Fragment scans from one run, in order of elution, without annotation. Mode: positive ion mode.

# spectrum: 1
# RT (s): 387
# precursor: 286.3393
m/z (Th)     Intensity
95.083       35
112.955      39
121.099      33
143.101      34
144.096      39
145.098      47
147.113      39
156.097      46
157.103      38
161.136      38
163.029      34
169.100      41
173.135      33
176.116      39
181.101      37
190.129      46
197.137      73
204.098      51
206.075      50
209.114      37
211.266      35
215.054      45
218.991      38
223.169      41
233.967      50
237.913      38
238.168      34
245.155      56
253.044      35
267.209      100
267.247      33
268.215      45
268.298      42
271.241      39
284.291      85
284.324      61
$$$$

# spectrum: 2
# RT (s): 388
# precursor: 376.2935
m/z (Th)     Intensity
177.166      79
207.096      67
213.005      46
214.882      53
238.915      60
279.229      54
288.927      100
297.242      58
315.151      59
352.891      59
374.203      65
374.351      42
$$$$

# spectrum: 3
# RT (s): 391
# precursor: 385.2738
m/z (Th)     Intensity
107.966      50
155.067      64
155.997      64
156.983      51
173.135      61
184.889      61
190.884      83
196.121      86
225.179      61
252.079      74
252.965      66
269.183      54
297.997      64
300.948      66
305.901      77
317.898      69
319.224      46
323.173      56
324.179      57
325.216      100
336.869      74
342.178      63
345.104      51
355.200      53
383.227      59
$$$$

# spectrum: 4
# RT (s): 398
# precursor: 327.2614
m/z (Th)     Intensity
111.911      61
121.062      59
142.085      55
145.045      57
145.101      54
160.135      87
171.114      62
173.128      68
188.913      52
195.062      46
199.148      52
201.180      64
204.072      64
208.979      67
215.203      54
225.163      67
239.105      55
255.160      72
260.123      81
267.211      94
269.230      38
270.228      59
285.215      64
285.283      57
286.313      74
325.214      100
$$$$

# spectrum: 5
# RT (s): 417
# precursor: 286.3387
m/z (Th)     Intensity
111.116      40
116.973      18
125.109      21
144.097      25
146.126      19
156.891      18
156.944      16
161.132      24
197.014      20
199.171      19
210.859      21
215.908      26
218.862      17
220.933      21
222.997      20
228.892      20
239.152      22
247.129      18
267.205      19
268.297      22
269.193      33
284.332      100
$$$$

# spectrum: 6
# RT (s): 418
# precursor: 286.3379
m/z (Th)     Intensity
107.083      17
111.115      21
112.080      25
119.085      17
140.960      27
158.105      24
169.106      25
173.138      19
179.148      16
181.167      24
185.077      20
185.134      28
187.145      20
197.224      19
198.041      17
215.046      17
216.921      16
221.200      19
225.177      18
240.912      20
244.135      18
248.234      20
256.969      21
266.081      21
267.206      33
268.299      28
269.223      16
270.079      18
284.293      19
284.329      100
$$$$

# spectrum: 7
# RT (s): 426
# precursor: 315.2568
m/z (Th)     Intensity
113.131      100
135.111      76
190.876      66
232.937      60
245.062      68
253.915      60
267.999      66
272.024      56
281.247      64
293.038      56
295.882      73
296.289      71
299.198      63
313.155      61
313.206      69
313.267      85
$$$$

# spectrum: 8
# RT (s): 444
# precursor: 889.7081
m/z (Th)     Intensity
149.141      4
207.953      3
216.923      3
226.949      8
254.125      3
257.974      3
307.211      3
327.214      3
329.240      3
353.242      7
354.249      5
356.233      4
383.268      3
385.253      3
409.264      3
410.275      3
411.352      3
413.265      100
413.926      5
414.268      23
415.273      7
416.283      6
417.037      3
418.216      3
439.284      3
499.338      12
500.337      10
518.257      3
582.865      4
659.289      3
664.346      3
775.294      3
799.250      3
812.229      3
827.756      3
864.776      3
$$$$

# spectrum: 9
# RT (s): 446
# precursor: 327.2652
m/z (Th)     Intensity
121.101      13
128.062      13
131.087      23
133.084      7
133.104      7
135.118      9
137.131      10
141.071      7
143.081      13
145.099      15
153.835      8
155.084      7
157.100      7
169.098      9
170.098      8
171.113      7
173.131      56
183.105      7
184.113      7
185.134      7
195.122      8
197.133      13
209.136      11
211.147      25
225.162      12
237.161      16
239.173      7
240.186      7
267.210      100
268.214      18
269.212      7
281.184      7
285.239      8
293.061      8
303.303      7
325.126      7
$$$$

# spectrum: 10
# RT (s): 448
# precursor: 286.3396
m/z (Th)     Intensity
109.100      63
118.098      73
139.111      66
144.095      59
146.111      56
148.122      69
155.143      55
189.082      87
218.920      52
220.934      48
242.105      66
268.302      72
269.238      63
269.303      49
284.293      75
284.333      100
$$$$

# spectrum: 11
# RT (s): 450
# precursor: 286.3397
m/z (Th)     Intensity
90.976       46
133.060      66
145.105      67
147.117      77
149.133      46
158.994      51
170.121      47
181.054      51
181.094      53
181.156      63
220.934      48
222.916      57
249.181      53
259.173      53
269.218      44
271.066      44
284.301      32
284.328      100
$$$$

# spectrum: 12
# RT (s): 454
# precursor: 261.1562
m/z (Th)     Intensity
192.940      63
215.898      92
221.012      73
258.853      67
259.077      72
259.113      100
259.276      62
$$$$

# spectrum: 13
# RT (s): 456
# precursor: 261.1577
m/z (Th)     Intensity
158.964      55
160.876      57
200.145      53
201.900      51
204.109      72
219.141      54
220.938      62
253.870      51
258.274      51
259.076      70
259.118      70
259.160      54
259.278      100
$$$$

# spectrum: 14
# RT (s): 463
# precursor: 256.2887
m/z (Th)     Intensity
156.886      47
167.144      57
171.156      51
185.030      56
186.927      100
213.240      60
213.924      59
$$$$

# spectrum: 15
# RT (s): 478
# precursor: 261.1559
m/z (Th)     Intensity
139.109      39
243.166      40
259.074      100
259.111      31
259.281      71
$$$$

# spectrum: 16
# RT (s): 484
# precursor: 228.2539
m/z (Th)     Intensity
117.935      28
125.000      35
126.965      25
128.957      29
135.944      28
143.934      62
145.951      32
148.113      33
153.129      38
158.964      61
163.941      61
166.958      30
186.954      68
186.977      25
210.222      100
212.136      36
$$$$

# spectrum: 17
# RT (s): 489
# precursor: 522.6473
m/z (Th)     Intensity
166.087      61
213.070      48
226.952      49
249.918      57
257.027      52
267.148      48
270.315      100
315.888      49
327.241      48
353.241      48
372.855      49
405.846      56
406.967      48
430.846      63
473.852      45
503.308      74
504.299      45
507.486      49
520.324      44
520.573      46
$$$$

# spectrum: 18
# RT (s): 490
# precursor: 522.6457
m/z (Th)     Intensity
158.963      74
192.039      91
214.963      80
237.225      89
243.143      68
270.312      76
270.862      67
275.889      70
337.950      93
379.261      68
401.335      65
406.875      70
416.870      100
450.317      93
453.171      76
481.328      78
490.283      67
498.486      94
507.505      68
519.344      96
520.431      67
520.583      91
$$$$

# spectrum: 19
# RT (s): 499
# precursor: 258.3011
m/z (Th)     Intensity
122.991      61
127.108      47
215.051      50
215.115      59
256.264      100
256.297      84
$$$$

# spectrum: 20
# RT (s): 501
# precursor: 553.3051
m/z (Th)     Intensity
170.014      19
221.134      23
226.952      21
232.126      20
255.077      20
269.206      26
283.172      25
288.925      25
289.929      20
290.926      21
298.912      21
298.980      25
307.121      20
350.946      25
357.906      19
362.946      24
372.907      19
419.181      42
447.898      24
450.154      24
491.308      19
508.830      21
550.340      22
551.354      100
551.452      23
$$$$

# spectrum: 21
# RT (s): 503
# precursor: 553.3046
m/z (Th)     Intensity
158.969      12
226.947      12
270.091      11
276.158      12
279.914      11
327.859      15
371.226      11
382.828      11
419.179      19
438.669      13
442.302      11
453.190      11
482.247      12
485.069      12
488.186      15
516.394      11
517.552      14
549.025      11
550.294      12
550.331      11
551.232      13
551.349      100
551.419      11
$$$$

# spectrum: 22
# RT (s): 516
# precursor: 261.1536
m/z (Th)     Intensity
109.062      25
173.090      28
221.963      20
225.893      22
228.121      24
242.099      29
259.076      100
259.114      77
259.212      22
259.281      24
$$$$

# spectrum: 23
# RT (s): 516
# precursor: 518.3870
m/z (Th)     Intensity
184.886      66
226.953      57
254.140      73
270.310      69
291.864      69
365.000      64
377.204      58
384.859      64
395.230      100
411.191      70
448.914      66
449.222      54
469.913      72
472.900      63
485.276      72
503.324      63
515.287      64
516.367      60
$$$$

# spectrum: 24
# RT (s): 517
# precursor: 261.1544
m/z (Th)     Intensity
185.043      30
203.955      30
217.882      38
238.106      39
258.099      44
259.082      100
259.114      38
259.168      47
259.276      39
$$$$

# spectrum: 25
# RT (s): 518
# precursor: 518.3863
m/z (Th)     Intensity
105.070      66
133.085      66
171.085      94
175.098      73
226.949      83
251.193      58
269.859      64
278.933      66
291.232      83
328.064      64
333.177      55
364.969      69
379.922      88
385.232      64
440.317      67
473.825      64
486.798      88
507.359      100
$$$$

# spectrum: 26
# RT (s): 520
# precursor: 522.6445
m/z (Th)     Intensity
127.148      63
133.085      64
166.935      53
177.123      49
205.076      64
215.088      69
217.136      61
221.142      61
246.959      60
252.872      65
270.312      68
283.269      51
304.899      51
355.981      56
388.932      53
389.305      51
417.748      49
457.286      60
481.726      53
519.318      53
519.354      69
520.379      52
520.580      100
$$$$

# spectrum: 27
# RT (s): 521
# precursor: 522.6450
m/z (Th)     Intensity
163.114      61
270.332      78
274.889      61
299.014      84
320.959      64
321.861      78
387.020      52
388.869      67
407.329      69
453.294      72
474.871      63
481.240      56
485.207      81
485.282      80
490.319      72
519.839      63
520.327      59
520.584      100
$$$$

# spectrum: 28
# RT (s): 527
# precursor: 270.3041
m/z (Th)     Intensity
117.077      83
119.079      96
155.103      66
158.118      77
158.958      57
159.118      100
207.886      75
213.162      66
226.132      89
226.180      66
241.195      81
244.927      96
268.726      72
$$$$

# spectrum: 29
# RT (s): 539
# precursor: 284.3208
m/z (Th)     Intensity
100.072      87
116.057      75
189.019      79
215.050      100
264.017      74
$$$$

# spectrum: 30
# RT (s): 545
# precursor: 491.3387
m/z (Th)     Intensity
127.995      44
236.907      37
288.920      100
293.821      35
297.026      35
488.243      39
489.306      33
$$$$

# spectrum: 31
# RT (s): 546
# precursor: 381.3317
m/z (Th)     Intensity
107.967      51
109.101      100
177.964      45
226.948      44
239.241      46
245.062      41
245.125      42
262.861      42
301.163      41
301.222      39
311.197      47
314.844      40
320.807      34
323.876      44
339.186      66
340.855      47
359.343      38
379.194      54
$$$$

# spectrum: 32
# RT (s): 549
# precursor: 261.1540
m/z (Th)     Intensity
149.014      36
162.000      54
191.219      36
208.133      39
217.144      100
217.753      36
226.159      46
231.163      42
238.167      36
258.277      37
259.084      29
259.111      71
259.282      42
$$$$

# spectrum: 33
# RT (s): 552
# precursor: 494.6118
m/z (Th)     Intensity
158.963      45
220.935      100
226.899      46
226.945      44
288.915      46
329.167      54
333.855      49
395.165      44
413.788      45
455.133      40
455.195      43
455.326      48
456.116      45
456.146      50
457.109      30
463.266      49
463.776      56
491.337      49
$$$$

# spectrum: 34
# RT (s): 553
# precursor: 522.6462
m/z (Th)     Intensity
184.889      78
190.897      41
226.954      30
268.308      100
270.309      51
271.317      32
303.102      55
321.148      42
456.852      36
486.296      50
495.204      40
503.309      35
520.584      36
$$$$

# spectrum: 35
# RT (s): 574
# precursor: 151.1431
m/z (Th)     Intensity
86.909       24
120.077      21
121.094      24
122.094      23
134.100      40
135.103      100
136.109      32
149.025      18
$$$$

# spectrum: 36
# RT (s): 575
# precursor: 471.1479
m/z (Th)     Intensity
116.049      31
128.145      24
167.105      25
172.115      100
173.123      25
200.948      30
252.869      19
265.965      27
266.008      23
267.961      16
268.024      26
268.973      27
270.015      20
286.044      18
289.028      28
290.101      27
294.012      24
296.032      20
298.997      19
320.856      23
339.173      24
385.171      19
387.764      20
404.095      19
422.189      27
437.777      23
441.766      22
456.478      20
467.546      19
468.295      30
468.804      24
469.291      37
469.340      29
469.378      25
$$$$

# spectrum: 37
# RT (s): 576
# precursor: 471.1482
m/z (Th)     Intensity
116.052      47
172.115      100
200.950      52
203.040      19
203.072      26
226.952      34
252.869      17
261.941      27
265.964      36
268.019      14
270.011      13
278.082      16
286.039      20
288.037      25
296.922      19
310.059      16
326.224      20
337.160      20
351.202      21
358.059      17
362.808      21
371.152      16
380.277      17
396.166      16
397.149      18
401.260      17
403.200      17
404.815      19
434.099      16
441.255      35
468.312      23
468.803      20
469.292      75
469.381      21
469.505      30
$$$$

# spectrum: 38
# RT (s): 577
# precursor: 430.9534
m/z (Th)     Intensity
129.984      8
158.964      9
172.119      9
184.886      9
214.112      8
224.931      8
226.951      100
228.957      10
311.289      16
312.296      8
313.305      9
320.865      6
327.134      8
362.191      11
362.925      23
365.116      10
374.264      8
415.241      8
416.265      7
428.233      8
428.344      9
429.160      7
429.202      10
429.318      25
429.428      9
$$$$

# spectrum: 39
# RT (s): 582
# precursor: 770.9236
m/z (Th)     Intensity
226.951      100
227.967      32
265.963      21
267.162      19
275.002      19
285.921      20
291.888      19
292.874      21
296.906      24
321.198      19
352.266      24
355.174      24
362.924      22
387.239      19
388.854      19
401.930      19
429.296      18
430.915      33
431.906      18
440.947      22
455.272      20
498.900      56
499.909      20
566.885      38
567.955      23
575.840      18
634.883      40
639.409      20
702.800      19
705.984      23
706.799      19
723.598      23
733.642      18
752.386      27
768.546      23
769.414      63
$$$$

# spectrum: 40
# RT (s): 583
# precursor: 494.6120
m/z (Th)     Intensity
47.937       30
125.128      31
142.171      41
158.966      37
226.957      62
270.316      34
271.309      38
288.920      37
356.905      31
362.925      100
386.238      37
390.178      40
397.800      37
409.747      38
416.245      38
417.367      32
418.147      38
463.269      38
491.294      34
$$$$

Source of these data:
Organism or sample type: Cyanobacteria
MS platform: maXis
Preparation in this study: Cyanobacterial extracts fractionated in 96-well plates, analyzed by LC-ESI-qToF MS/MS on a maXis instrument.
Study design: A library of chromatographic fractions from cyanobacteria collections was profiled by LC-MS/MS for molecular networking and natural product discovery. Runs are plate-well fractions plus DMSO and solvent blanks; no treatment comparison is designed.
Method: LC-ESI-qToF MS/MS, maXis
Project: Cyanobacteria
Repository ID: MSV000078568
